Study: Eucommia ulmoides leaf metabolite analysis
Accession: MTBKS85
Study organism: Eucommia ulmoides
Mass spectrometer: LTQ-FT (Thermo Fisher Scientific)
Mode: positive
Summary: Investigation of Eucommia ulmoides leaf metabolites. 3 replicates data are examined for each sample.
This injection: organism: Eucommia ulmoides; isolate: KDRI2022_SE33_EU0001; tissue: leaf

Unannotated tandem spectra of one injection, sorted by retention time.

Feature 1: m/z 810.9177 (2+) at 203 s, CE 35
data <- data.frame(mz = c(666.104, 679.876, 680.522, 722.432, 723.185, 727.847, 736.365, 737.031, 788.083, 793.156, 1065.487, 1164.577, 1165.525, 1221.609),
  intensity = c(0.23, 0.59, 0.40, 0.14, 0.09, 0.11, 1.00, 0.82, 0.26, 0.11, 0.13, 0.27, 0.15, 0.12))

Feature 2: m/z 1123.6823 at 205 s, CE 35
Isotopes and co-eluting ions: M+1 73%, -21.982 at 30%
data <- data.frame(mz = c(994.545, 1037.628, 1065.620, 1066.714, 1095.638, 1105.674),
  intensity = c(0.07, 0.04, 1.00, 0.04, 0.04, 0.24))

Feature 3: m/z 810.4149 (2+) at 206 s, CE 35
data <- data.frame(mz = c(665.953, 679.814, 680.501, 722.409, 723.028, 736.605, 737.460, 787.873, 788.564, 793.191, 1065.510, 1164.511, 1165.549, 1221.524),
  intensity = c(0.10, 0.30, 0.28, 0.08, 0.08, 1.00, 0.11, 0.10, 0.10, 0.08, 0.09, 0.17, 0.09, 0.07))

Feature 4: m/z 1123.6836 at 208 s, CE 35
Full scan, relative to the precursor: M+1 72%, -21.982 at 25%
data <- data.frame(mz = c(994.588, 1037.619, 1065.615, 1066.585, 1095.597, 1105.651),
  intensity = c(0.08, 0.04, 1.00, 0.04, 0.04, 0.24))

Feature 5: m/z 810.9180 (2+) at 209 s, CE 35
data <- data.frame(mz = c(666.007, 679.791, 680.550, 722.650, 727.560, 736.573, 737.511, 788.089, 793.232, 994.461, 1065.484, 1164.501, 1165.540, 1221.530),
  intensity = c(0.15, 0.38, 0.24, 0.10, 0.06, 1.00, 0.15, 0.23, 0.14, 0.06, 0.10, 0.20, 0.10, 0.09))

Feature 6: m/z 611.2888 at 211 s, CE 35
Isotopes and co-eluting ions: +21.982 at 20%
data <- data.frame(mz = c(195.080, 366.261, 367.114, 368.190, 370.248, 397.260, 398.244, 399.310, 437.148, 438.068, 448.203, 449.248, 450.282, 579.377),
  intensity = c(0.14, 0.09, 0.10, 0.09, 0.11, 0.25, 0.60, 0.69, 0.11, 0.15, 0.20, 0.79, 1.00, 0.31))

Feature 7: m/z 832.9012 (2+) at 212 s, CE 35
data <- data.frame(mz = c(605.366, 606.344, 695.761, 712.805, 713.635, 811.715, 815.361, 816.137, 824.060, 824.941, 1042.500, 1043.504, 1059.508, 1060.466),
  intensity = c(0.81, 0.18, 0.26, 0.38, 0.69, 0.54, 0.61, 0.44, 1.00, 0.25, 0.25, 0.19, 0.72, 0.39))

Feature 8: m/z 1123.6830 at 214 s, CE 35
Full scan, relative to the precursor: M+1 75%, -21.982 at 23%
data <- data.frame(mz = c(994.615, 1037.625, 1065.606, 1066.669, 1095.632, 1105.640),
  intensity = c(0.07, 0.04, 1.00, 0.04, 0.04, 0.25))

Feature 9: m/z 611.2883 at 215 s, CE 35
data <- data.frame(mz = c(195.140, 196.204, 365.210, 366.240, 369.212, 397.327, 398.251, 399.298, 437.204, 438.288, 448.350, 449.252, 450.237, 579.366),
  intensity = c(0.14, 0.10, 0.10, 0.10, 0.07, 0.34, 0.60, 0.66, 0.11, 0.12, 0.32, 0.83, 1.00, 0.37))

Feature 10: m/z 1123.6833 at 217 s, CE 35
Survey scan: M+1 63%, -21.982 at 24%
data <- data.frame(mz = c(994.691, 1037.553, 1065.642, 1095.665, 1105.649),
  intensity = c(0.09, 0.04, 1.00, 0.04, 0.24))

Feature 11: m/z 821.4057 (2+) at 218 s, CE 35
data <- data.frame(mz = c(478.302, 668.542, 677.094, 682.577, 739.096, 804.235, 804.944, 812.704, 813.529, 1133.585, 1169.487, 1226.474, 1227.485, 1246.560),
  intensity = c(0.18, 0.37, 0.18, 0.51, 0.23, 0.43, 0.20, 1.00, 0.23, 0.20, 0.25, 0.20, 0.18, 0.27))

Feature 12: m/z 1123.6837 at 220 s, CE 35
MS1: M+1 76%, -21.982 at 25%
data <- data.frame(mz = c(994.620, 1037.597, 1065.617, 1066.626, 1095.626, 1105.647),
  intensity = c(0.08, 0.04, 1.00, 0.04, 0.03, 0.25))

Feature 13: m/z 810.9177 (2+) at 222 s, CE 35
data <- data.frame(mz = c(666.053, 679.804, 680.466, 722.606, 727.697, 736.596, 737.464, 788.103, 793.194, 801.774, 1065.502, 1164.524, 1165.559, 1221.569),
  intensity = c(0.14, 0.33, 0.25, 0.15, 0.05, 1.00, 0.08, 0.17, 0.05, 0.05, 0.08, 0.16, 0.09, 0.06))

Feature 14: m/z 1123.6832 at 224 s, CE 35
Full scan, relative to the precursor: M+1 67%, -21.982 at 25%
data <- data.frame(mz = c(994.564, 1037.618, 1065.635, 1066.657, 1095.654, 1105.640),
  intensity = c(0.07, 0.05, 1.00, 0.04, 0.03, 0.24))

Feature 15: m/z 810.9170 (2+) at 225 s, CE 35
data <- data.frame(mz = c(666.039, 680.061, 680.896, 722.598, 736.353, 737.025, 787.865, 788.602, 793.166, 994.475, 1065.517, 1164.535, 1165.594, 1221.552),
  intensity = c(0.23, 0.83, 0.09, 0.19, 1.00, 0.70, 0.17, 0.15, 0.11, 0.08, 0.12, 0.25, 0.15, 0.12))

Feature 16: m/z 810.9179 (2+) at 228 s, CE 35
data <- data.frame(mz = c(666.058, 679.789, 680.453, 722.633, 727.636, 736.569, 737.427, 788.132, 793.187, 1065.526, 1164.506, 1165.608, 1221.521, 1222.575),
  intensity = c(0.16, 0.32, 0.30, 0.17, 0.07, 1.00, 0.12, 0.22, 0.07, 0.08, 0.16, 0.11, 0.07, 0.05))

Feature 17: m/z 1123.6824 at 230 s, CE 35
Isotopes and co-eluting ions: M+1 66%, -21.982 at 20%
data <- data.frame(mz = c(994.555, 1037.635, 1065.604, 1066.637, 1095.617, 1105.648),
  intensity = c(0.08, 0.04, 1.00, 0.04, 0.04, 0.25))

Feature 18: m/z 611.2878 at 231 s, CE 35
data <- data.frame(mz = c(195.013, 196.213, 368.277, 369.241, 397.414, 398.277, 399.275, 437.277, 438.244, 448.262, 449.265, 450.211, 578.424, 579.298),
  intensity = c(0.10, 0.09, 0.09, 0.09, 0.26, 0.51, 0.61, 0.11, 0.13, 0.26, 0.81, 1.00, 0.09, 0.30))

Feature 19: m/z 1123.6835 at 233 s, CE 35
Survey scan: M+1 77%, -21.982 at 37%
data <- data.frame(mz = c(994.566, 1037.637, 1065.620, 1066.581, 1095.646, 1105.642),
  intensity = c(0.08, 0.04, 1.00, 0.03, 0.03, 0.24))

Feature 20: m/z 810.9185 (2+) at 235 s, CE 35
data <- data.frame(mz = c(666.069, 680.092, 722.709, 736.562, 737.445, 787.883, 788.508, 793.219, 801.689, 994.414, 1065.472, 1164.529, 1165.565, 1221.577),
  intensity = c(0.14, 0.52, 0.13, 1.00, 0.08, 0.11, 0.09, 0.06, 0.05, 0.04, 0.07, 0.17, 0.10, 0.06))

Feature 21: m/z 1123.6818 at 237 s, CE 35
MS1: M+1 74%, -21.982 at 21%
data <- data.frame(mz = c(994.602, 1037.589, 1065.617, 1066.695, 1095.736, 1105.660),
  intensity = c(0.07, 0.04, 1.00, 0.03, 0.04, 0.25))

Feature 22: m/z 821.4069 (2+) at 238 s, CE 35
data <- data.frame(mz = c(668.514, 677.126, 682.471, 733.681, 738.947, 804.650, 812.743, 813.452, 1133.491, 1169.432, 1170.462, 1226.510, 1227.573, 1246.607),
  intensity = c(0.46, 0.25, 0.72, 0.23, 0.29, 0.45, 1.00, 0.22, 0.24, 0.28, 0.20, 0.34, 0.22, 0.36))

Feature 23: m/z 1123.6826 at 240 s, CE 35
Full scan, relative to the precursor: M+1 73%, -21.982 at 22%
data <- data.frame(mz = c(994.593, 1037.622, 1065.591, 1066.568, 1095.635, 1105.663),
  intensity = c(0.08, 0.04, 1.00, 0.04, 0.04, 0.25))

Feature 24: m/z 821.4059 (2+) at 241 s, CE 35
data <- data.frame(mz = c(668.506, 677.023, 682.370, 690.688, 738.796, 739.455, 799.127, 804.222, 812.688, 1070.630, 1133.474, 1169.375, 1226.518, 1246.651),
  intensity = c(0.51, 0.25, 0.85, 0.28, 0.23, 0.22, 0.32, 0.56, 1.00, 0.21, 0.30, 0.37, 0.48, 0.34))

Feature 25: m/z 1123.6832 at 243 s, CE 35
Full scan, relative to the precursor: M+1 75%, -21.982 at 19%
data <- data.frame(mz = c(994.594, 1037.624, 1065.629, 1066.673, 1095.631, 1105.659),
  intensity = c(0.08, 0.04, 1.00, 0.04, 0.03, 0.24))

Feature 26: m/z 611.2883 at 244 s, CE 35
data <- data.frame(mz = c(195.042, 195.985, 365.335, 367.258, 369.236, 397.225, 398.284, 399.350, 437.225, 438.271, 448.252, 449.295, 450.363, 579.358),
  intensity = c(0.09, 0.07, 0.08, 0.08, 0.08, 0.28, 0.55, 0.60, 0.10, 0.12, 0.29, 0.75, 1.00, 0.32))

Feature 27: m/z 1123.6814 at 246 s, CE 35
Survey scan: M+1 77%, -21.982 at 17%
data <- data.frame(mz = c(994.590, 1037.601, 1065.633, 1095.629, 1105.665),
  intensity = c(0.08, 0.04, 1.00, 0.03, 0.24))

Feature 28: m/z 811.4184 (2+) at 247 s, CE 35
data <- data.frame(mz = c(666.258, 680.213, 680.996, 722.745, 736.883, 788.660, 793.296, 794.076, 1065.399, 1066.517, 1164.567, 1165.566, 1166.571, 1222.602),
  intensity = c(0.11, 0.39, 0.13, 0.10, 1.00, 0.18, 0.05, 0.05, 0.04, 0.05, 0.09, 0.15, 0.04, 0.06))

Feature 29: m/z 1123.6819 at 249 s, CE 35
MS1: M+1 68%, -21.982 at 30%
data <- data.frame(mz = c(994.586, 1037.599, 1065.659, 1066.598, 1105.630),
  intensity = c(0.07, 0.04, 1.00, 0.04, 0.24))

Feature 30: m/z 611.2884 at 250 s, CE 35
data <- data.frame(mz = c(195.113, 366.348, 367.186, 370.299, 397.349, 398.322, 399.323, 437.286, 438.283, 448.186, 449.249, 450.275, 578.273, 579.396),
  intensity = c(0.13, 0.08, 0.10, 0.09, 0.28, 0.55, 0.61, 0.11, 0.11, 0.21, 0.83, 1.00, 0.09, 0.27))

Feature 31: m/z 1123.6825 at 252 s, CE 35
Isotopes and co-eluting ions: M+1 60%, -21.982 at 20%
data <- data.frame(mz = c(994.710, 1037.640, 1065.616, 1066.617, 1095.606, 1105.680),
  intensity = c(0.08, 0.04, 1.00, 0.04, 0.04, 0.26))

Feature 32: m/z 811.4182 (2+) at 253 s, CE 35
data <- data.frame(mz = c(666.240, 679.787, 680.512, 722.755, 736.746, 737.489, 788.273, 789.044, 793.639, 1066.536, 1164.535, 1165.527, 1166.527, 1222.560),
  intensity = c(0.13, 0.13, 0.51, 0.14, 1.00, 0.32, 0.15, 0.08, 0.10, 0.06, 0.10, 0.16, 0.06, 0.07))

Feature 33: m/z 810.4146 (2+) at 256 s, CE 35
data <- data.frame(mz = c(666.081, 680.052, 722.419, 723.185, 727.666, 736.378, 737.023, 788.112, 793.230, 994.437, 1065.441, 1164.499, 1165.563, 1221.582),
  intensity = c(0.25, 0.92, 0.16, 0.09, 0.07, 1.00, 0.75, 0.37, 0.16, 0.08, 0.10, 0.30, 0.17, 0.14))

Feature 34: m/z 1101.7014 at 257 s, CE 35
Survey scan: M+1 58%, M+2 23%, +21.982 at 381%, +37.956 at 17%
data <- data.frame(mz = c(339.050, 485.371, 486.289, 504.219, 598.185, 607.173, 647.242, 665.324, 891.700, 892.453, 970.512, 988.439, 1043.539, 1083.589),
  intensity = c(0.08, 0.21, 0.06, 0.07, 0.04, 0.09, 0.19, 1.00, 0.06, 0.08, 0.05, 0.04, 0.18, 0.29))

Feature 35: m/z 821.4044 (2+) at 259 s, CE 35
data <- data.frame(mz = c(478.224, 668.446, 682.612, 690.962, 733.612, 739.070, 804.550, 812.736, 813.626, 1133.513, 1169.405, 1170.698, 1226.540, 1246.657),
  intensity = c(0.20, 0.38, 0.53, 0.19, 0.33, 0.37, 0.55, 1.00, 0.27, 0.19, 0.20, 0.20, 0.31, 0.28))

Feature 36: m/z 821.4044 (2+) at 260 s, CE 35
data <- data.frame(mz = c(668.285, 668.901, 677.133, 682.302, 683.016, 725.096, 733.592, 739.054, 804.155, 812.712, 1133.573, 1169.539, 1226.540, 1246.611),
  intensity = c(0.44, 0.45, 0.36, 0.35, 0.36, 0.37, 0.36, 0.60, 0.74, 1.00, 0.52, 0.56, 0.51, 0.46))

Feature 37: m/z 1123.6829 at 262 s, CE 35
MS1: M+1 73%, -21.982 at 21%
data <- data.frame(mz = c(994.587, 1037.626, 1065.629, 1095.647, 1105.660),
  intensity = c(0.08, 0.04, 1.00, 0.03, 0.23))

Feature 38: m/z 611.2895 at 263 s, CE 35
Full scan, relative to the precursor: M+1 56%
data <- data.frame(mz = c(195.066, 366.296, 367.187, 369.278, 397.380, 398.252, 399.366, 437.195, 438.235, 448.202, 449.212, 450.306, 578.384, 579.317),
  intensity = c(0.08, 0.09, 0.08, 0.06, 0.26, 0.45, 0.61, 0.10, 0.11, 0.22, 0.60, 1.00, 0.07, 0.25))

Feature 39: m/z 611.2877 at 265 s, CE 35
data <- data.frame(mz = c(195.176, 367.393, 369.151, 370.333, 397.324, 398.285, 399.274, 436.184, 437.368, 448.318, 449.217, 450.330, 578.304, 579.302),
  intensity = c(0.11, 0.10, 0.08, 0.08, 0.29, 0.47, 0.46, 0.08, 0.10, 0.27, 0.71, 1.00, 0.09, 0.13))

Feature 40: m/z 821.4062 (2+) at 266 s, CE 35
data <- data.frame(mz = c(478.311, 668.416, 677.112, 682.527, 691.106, 702.027, 725.019, 804.193, 812.604, 1133.520, 1169.416, 1226.504, 1227.631, 1246.634),
  intensity = c(0.27, 0.61, 0.28, 1.00, 0.30, 0.31, 0.45, 0.94, 0.87, 0.43, 0.58, 0.48, 0.30, 0.44))

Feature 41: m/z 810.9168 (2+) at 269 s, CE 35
data <- data.frame(mz = c(666.120, 679.862, 680.495, 722.685, 727.717, 736.558, 737.467, 787.833, 788.547, 793.220, 1065.457, 1164.467, 1165.531, 1221.564),
  intensity = c(0.14, 0.28, 0.23, 0.13, 0.05, 1.00, 0.10, 0.10, 0.10, 0.06, 0.08, 0.15, 0.11, 0.08))

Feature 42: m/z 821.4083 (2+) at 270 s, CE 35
data <- data.frame(mz = c(648.439, 668.586, 677.053, 682.488, 738.885, 804.568, 812.775, 813.566, 1133.588, 1169.464, 1226.579, 1227.649, 1246.550, 1247.575),
  intensity = c(0.19, 0.42, 0.25, 0.80, 0.23, 0.42, 1.00, 0.26, 0.27, 0.33, 0.41, 0.23, 0.31, 0.22))

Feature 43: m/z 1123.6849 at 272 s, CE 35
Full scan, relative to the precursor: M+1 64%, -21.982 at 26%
data <- data.frame(mz = c(994.567, 1037.639, 1065.620, 1066.693, 1095.651, 1105.637),
  intensity = c(0.08, 0.04, 1.00, 0.04, 0.04, 0.26))

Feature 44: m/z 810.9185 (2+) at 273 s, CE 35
data <- data.frame(mz = c(666.070, 680.064, 680.906, 722.594, 727.675, 736.317, 736.974, 788.126, 793.229, 1065.479, 1164.506, 1165.554, 1221.533, 1222.615),
  intensity = c(0.30, 0.98, 0.10, 0.23, 0.09, 1.00, 0.93, 0.32, 0.12, 0.14, 0.36, 0.21, 0.15, 0.09))

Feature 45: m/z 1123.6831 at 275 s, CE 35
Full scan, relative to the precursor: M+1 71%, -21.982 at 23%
data <- data.frame(mz = c(994.754, 1037.636, 1065.637, 1066.683, 1095.797, 1105.662),
  intensity = c(0.07, 0.05, 1.00, 0.05, 0.03, 0.25))

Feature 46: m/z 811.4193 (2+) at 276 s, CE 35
data <- data.frame(mz = c(666.386, 680.378, 722.761, 723.517, 736.778, 737.611, 788.480, 793.248, 793.985, 802.134, 1066.517, 1164.634, 1165.579, 1222.563),
  intensity = c(0.19, 0.74, 0.15, 0.06, 1.00, 0.33, 0.18, 0.07, 0.08, 0.08, 0.09, 0.10, 0.18, 0.08))

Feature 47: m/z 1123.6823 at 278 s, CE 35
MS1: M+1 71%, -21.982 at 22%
data <- data.frame(mz = c(994.596, 1037.639, 1065.622, 1066.623, 1095.725, 1105.669),
  intensity = c(0.07, 0.04, 1.00, 0.04, 0.03, 0.26))

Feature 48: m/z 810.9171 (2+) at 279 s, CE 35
data <- data.frame(mz = c(665.840, 666.522, 680.037, 680.921, 722.647, 736.592, 737.457, 788.094, 793.652, 1065.537, 1164.527, 1165.558, 1221.571, 1222.569),
  intensity = c(0.10, 0.08, 0.58, 0.06, 0.15, 1.00, 0.09, 0.17, 0.06, 0.09, 0.18, 0.10, 0.08, 0.05))

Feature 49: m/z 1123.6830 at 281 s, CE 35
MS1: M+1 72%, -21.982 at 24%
data <- data.frame(mz = c(994.585, 1037.624, 1065.624, 1066.717, 1095.688, 1105.657),
  intensity = c(0.07, 0.04, 1.00, 0.04, 0.04, 0.25))

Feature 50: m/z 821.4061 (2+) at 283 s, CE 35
data <- data.frame(mz = c(668.310, 668.971, 682.516, 691.062, 725.117, 733.688, 738.978, 804.185, 812.489, 813.133, 1133.540, 1169.502, 1226.500, 1246.499),
  intensity = c(0.48, 0.26, 1.00, 0.32, 0.24, 0.26, 0.39, 0.59, 0.69, 0.35, 0.44, 0.48, 0.50, 0.35))

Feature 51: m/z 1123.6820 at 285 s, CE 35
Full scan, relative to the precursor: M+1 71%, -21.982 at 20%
data <- data.frame(mz = c(994.570, 1037.602, 1065.616, 1066.704, 1095.681, 1105.683),
  intensity = c(0.08, 0.04, 1.00, 0.04, 0.04, 0.24))

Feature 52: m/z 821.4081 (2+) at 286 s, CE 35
data <- data.frame(mz = c(668.285, 669.009, 677.103, 682.519, 739.076, 799.190, 804.281, 805.160, 812.751, 813.615, 1133.554, 1169.520, 1226.532, 1246.644),
  intensity = c(0.31, 0.33, 0.35, 0.72, 0.42, 0.33, 0.35, 0.35, 1.00, 0.34, 0.39, 0.29, 0.42, 0.41))

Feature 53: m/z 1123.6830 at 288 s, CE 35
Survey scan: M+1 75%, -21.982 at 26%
data <- data.frame(mz = c(994.563, 1037.592, 1065.633, 1066.718, 1095.577, 1105.626),
  intensity = c(0.08, 0.04, 1.00, 0.04, 0.04, 0.25))

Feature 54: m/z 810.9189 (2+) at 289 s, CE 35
data <- data.frame(mz = c(665.872, 666.512, 679.998, 680.917, 722.641, 736.565, 737.427, 788.097, 793.204, 994.445, 1065.467, 1164.539, 1165.542, 1221.536),
  intensity = c(0.09, 0.06, 0.56, 0.05, 0.14, 1.00, 0.11, 0.17, 0.08, 0.06, 0.07, 0.19, 0.10, 0.07))

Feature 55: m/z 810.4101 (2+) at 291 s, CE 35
data <- data.frame(mz = c(665.999, 680.003, 722.360, 722.998, 727.725, 736.522, 787.887, 788.564, 793.148, 994.458, 1065.459, 1164.499, 1165.588, 1221.577),
  intensity = c(0.15, 0.58, 0.07, 0.04, 0.05, 1.00, 0.15, 0.05, 0.09, 0.04, 0.07, 0.19, 0.08, 0.09))

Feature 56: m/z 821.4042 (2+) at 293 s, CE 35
data <- data.frame(mz = c(668.531, 676.916, 682.205, 682.957, 725.057, 733.663, 738.860, 799.067, 804.096, 812.725, 1133.600, 1169.507, 1226.558, 1246.604),
  intensity = c(0.74, 0.38, 0.76, 0.43, 0.44, 0.38, 0.40, 0.43, 0.74, 1.00, 0.37, 0.56, 0.59, 0.55))

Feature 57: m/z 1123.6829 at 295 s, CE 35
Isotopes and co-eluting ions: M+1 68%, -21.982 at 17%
data <- data.frame(mz = c(994.605, 1037.616, 1065.640, 1066.699, 1095.647, 1105.635),
  intensity = c(0.07, 0.04, 1.00, 0.04, 0.04, 0.23))

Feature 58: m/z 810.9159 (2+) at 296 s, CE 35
data <- data.frame(mz = c(666.087, 680.027, 680.913, 722.629, 727.798, 736.391, 737.011, 788.098, 793.573, 994.502, 1065.456, 1164.548, 1165.636, 1221.529),
  intensity = c(0.22, 0.80, 0.09, 0.24, 0.08, 1.00, 0.78, 0.26, 0.13, 0.08, 0.12, 0.28, 0.13, 0.14))

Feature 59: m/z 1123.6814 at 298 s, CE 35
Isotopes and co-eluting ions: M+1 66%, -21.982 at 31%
data <- data.frame(mz = c(994.573, 1037.645, 1065.597, 1066.620, 1105.647),
  intensity = c(0.07, 0.04, 1.00, 0.04, 0.23))

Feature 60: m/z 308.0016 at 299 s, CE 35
data <- data.frame(mz = c(174.982, 202.028, 208.083, 209.090, 244.033, 245.082, 265.916, 280.011),
  intensity = c(0.07, 0.28, 0.09, 0.08, 0.98, 0.13, 0.47, 1.00))

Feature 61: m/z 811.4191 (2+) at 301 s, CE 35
data <- data.frame(mz = c(666.302, 679.980, 680.642, 722.799, 723.490, 736.770, 737.538, 788.348, 789.202, 1065.442, 1066.513, 1164.504, 1165.549, 1222.544),
  intensity = c(0.17, 0.23, 0.42, 0.13, 0.06, 1.00, 0.26, 0.16, 0.07, 0.06, 0.07, 0.09, 0.16, 0.08))

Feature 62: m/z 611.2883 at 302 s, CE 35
data <- data.frame(mz = c(195.115, 196.072, 366.398, 367.206, 370.187, 397.292, 398.300, 399.282, 437.242, 438.208, 448.226, 449.222, 450.294, 579.356),
  intensity = c(0.10, 0.06, 0.09, 0.13, 0.08, 0.26, 0.48, 0.54, 0.09, 0.13, 0.16, 0.72, 1.00, 0.29))

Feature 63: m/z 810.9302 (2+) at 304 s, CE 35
data <- data.frame(mz = c(665.816, 666.452, 679.803, 680.465, 722.638, 728.025, 736.396, 737.007, 788.114, 793.638, 1065.473, 1164.510, 1165.547, 1221.590),
  intensity = c(0.15, 0.12, 0.50, 0.45, 0.21, 0.08, 1.00, 0.64, 0.28, 0.13, 0.12, 0.24, 0.16, 0.12))

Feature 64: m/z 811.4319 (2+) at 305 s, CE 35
data <- data.frame(mz = c(666.513, 680.221, 680.961, 696.797, 722.752, 727.990, 736.738, 737.500, 788.244, 789.025, 793.746, 802.019, 1164.507, 1165.540),
  intensity = c(0.12, 0.56, 0.09, 0.08, 0.13, 0.07, 1.00, 0.31, 0.18, 0.09, 0.10, 0.06, 0.11, 0.18))

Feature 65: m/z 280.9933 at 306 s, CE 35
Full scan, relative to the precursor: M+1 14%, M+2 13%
data <- data.frame(mz = c(239.809, 257.765),
  intensity = c(1.00, 0.05))

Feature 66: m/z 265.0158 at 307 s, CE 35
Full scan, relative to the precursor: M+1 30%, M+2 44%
data <- data.frame(mz = c(223.931, 241.850),
  intensity = c(1.00, 0.18))

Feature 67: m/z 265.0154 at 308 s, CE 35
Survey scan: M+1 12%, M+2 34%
data <- data.frame(mz = c(223.921, 241.790),
  intensity = c(1.00, 0.19))

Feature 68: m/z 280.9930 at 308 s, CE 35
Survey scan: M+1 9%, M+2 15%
data <- data.frame(mz = c(182.952, 235.058, 237.080, 239.298, 239.902, 252.974, 257.100, 257.832),
  intensity = c(0.04, 0.03, 0.04, 0.07, 1.00, 0.04, 0.04, 0.07))

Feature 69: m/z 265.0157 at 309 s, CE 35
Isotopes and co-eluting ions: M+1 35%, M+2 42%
data <- data.frame(mz = c(223.942, 241.778),
  intensity = c(1.00, 0.18))

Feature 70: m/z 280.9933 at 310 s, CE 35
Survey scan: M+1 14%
data <- data.frame(mz = c(182.965, 195.154, 234.973, 237.178, 239.915, 253.061, 259.948, 263.061, 268.757, 275.147),
  intensity = c(0.05, 0.03, 0.05, 0.04, 1.00, 0.05, 0.03, 0.03, 0.04, 0.03))

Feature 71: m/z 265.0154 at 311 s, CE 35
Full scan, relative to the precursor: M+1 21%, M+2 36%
data <- data.frame(mz = c(223.917, 241.785),
  intensity = c(1.00, 0.20))

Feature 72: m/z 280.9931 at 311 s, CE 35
data <- data.frame(mz = c(183.025, 195.130, 225.085, 235.178, 236.951, 238.746, 239.999, 245.165, 250.824, 252.929, 257.911, 259.881, 263.089, 266.211),
  intensity = c(0.19, 0.06, 0.05, 0.12, 0.22, 0.08, 1.00, 0.05, 0.09, 0.13, 0.20, 0.12, 0.13, 0.07))

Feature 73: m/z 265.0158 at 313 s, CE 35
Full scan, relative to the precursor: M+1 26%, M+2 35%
data <- data.frame(mz = c(223.934, 241.763),
  intensity = c(1.00, 0.20))

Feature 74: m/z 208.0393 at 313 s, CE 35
data <- data.frame(mz = c(110.111, 164.050, 167.040, 178.167, 180.156, 185.022, 186.992, 190.069, 195.848),
  intensity = c(0.06, 0.07, 1.00, 0.05, 0.07, 0.26, 0.25, 0.12, 0.09))

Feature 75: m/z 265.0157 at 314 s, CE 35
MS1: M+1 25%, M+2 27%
data <- data.frame(mz = c(223.945, 241.763),
  intensity = c(1.00, 0.20))

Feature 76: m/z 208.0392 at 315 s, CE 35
data <- data.frame(mz = c(110.067, 152.111, 162.113, 164.084, 165.997, 167.048, 180.068, 184.955, 186.965, 190.029, 195.896, 198.995),
  intensity = c(0.06, 0.05, 0.05, 0.05, 0.09, 1.00, 0.09, 0.21, 0.31, 0.17, 0.17, 0.05))

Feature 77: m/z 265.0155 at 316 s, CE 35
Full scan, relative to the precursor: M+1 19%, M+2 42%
data <- data.frame(mz = c(223.947, 241.814),
  intensity = c(1.00, 0.20))

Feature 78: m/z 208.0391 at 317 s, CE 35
data <- data.frame(mz = c(110.046, 127.976, 152.067, 162.097, 166.085, 167.107, 168.017, 168.874, 176.804, 177.781, 180.007, 185.018, 186.890, 189.990),
  intensity = c(0.09, 0.10, 0.10, 0.09, 0.08, 1.00, 0.12, 0.06, 0.13, 0.10, 0.16, 0.23, 0.45, 0.33))

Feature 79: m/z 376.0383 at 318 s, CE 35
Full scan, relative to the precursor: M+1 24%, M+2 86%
data <- data.frame(mz = c(308.016),
  intensity = c(1.00))

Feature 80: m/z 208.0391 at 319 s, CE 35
data <- data.frame(mz = c(127.880, 150.898, 152.118, 162.096, 166.052, 167.071, 168.020, 176.987, 179.995, 184.991, 186.182, 187.181, 188.091, 190.008),
  intensity = c(0.25, 0.05, 0.08, 0.05, 0.16, 0.57, 0.23, 0.17, 0.14, 0.18, 0.12, 0.70, 0.10, 1.00))

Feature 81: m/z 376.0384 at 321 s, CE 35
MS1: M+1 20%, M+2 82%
data <- data.frame(mz = c(308.001),
  intensity = c(1.00))

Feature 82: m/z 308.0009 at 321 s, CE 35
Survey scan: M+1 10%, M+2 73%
data <- data.frame(mz = c(174.986, 180.165, 201.999, 208.036, 209.073, 238.051, 244.043, 245.039, 265.954, 266.909, 279.980),
  intensity = c(0.10, 0.04, 0.30, 0.09, 0.09, 0.03, 0.92, 0.14, 0.46, 0.04, 1.00))

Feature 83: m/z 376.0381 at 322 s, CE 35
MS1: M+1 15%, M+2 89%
data <- data.frame(mz = c(307.968),
  intensity = c(1.00))

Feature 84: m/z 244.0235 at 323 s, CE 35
data <- data.frame(mz = c(180.155, 201.975, 202.986, 208.177, 209.023, 216.078, 220.971, 223.106, 226.152),
  intensity = c(0.04, 0.32, 1.00, 0.05, 0.04, 0.09, 0.05, 0.09, 0.07))

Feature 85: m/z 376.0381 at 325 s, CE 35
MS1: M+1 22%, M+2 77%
data <- data.frame(mz = c(307.972),
  intensity = c(1.00))

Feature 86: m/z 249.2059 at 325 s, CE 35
data <- data.frame(mz = c(101.009, 115.059, 117.029, 173.015, 175.003, 203.041, 231.118),
  intensity = c(0.05, 0.32, 0.13, 1.00, 0.08, 0.03, 0.08))

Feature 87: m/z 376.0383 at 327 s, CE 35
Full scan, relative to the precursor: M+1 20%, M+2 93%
data <- data.frame(mz = c(308.001),
  intensity = c(1.00))

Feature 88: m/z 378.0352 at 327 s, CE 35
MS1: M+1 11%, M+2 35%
data <- data.frame(mz = c(309.994),
  intensity = c(1.00))

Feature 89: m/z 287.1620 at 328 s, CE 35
data <- data.frame(mz = c(125.032, 212.924, 225.053, 241.061, 243.086),
  intensity = c(0.04, 1.00, 0.04, 0.03, 0.09))

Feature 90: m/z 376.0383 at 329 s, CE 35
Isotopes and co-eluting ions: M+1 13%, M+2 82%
data <- data.frame(mz = c(307.970),
  intensity = c(1.00))

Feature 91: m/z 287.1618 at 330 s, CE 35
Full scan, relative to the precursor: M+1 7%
data <- data.frame(mz = c(212.965, 243.007, 269.273),
  intensity = c(1.00, 0.05, 0.05))
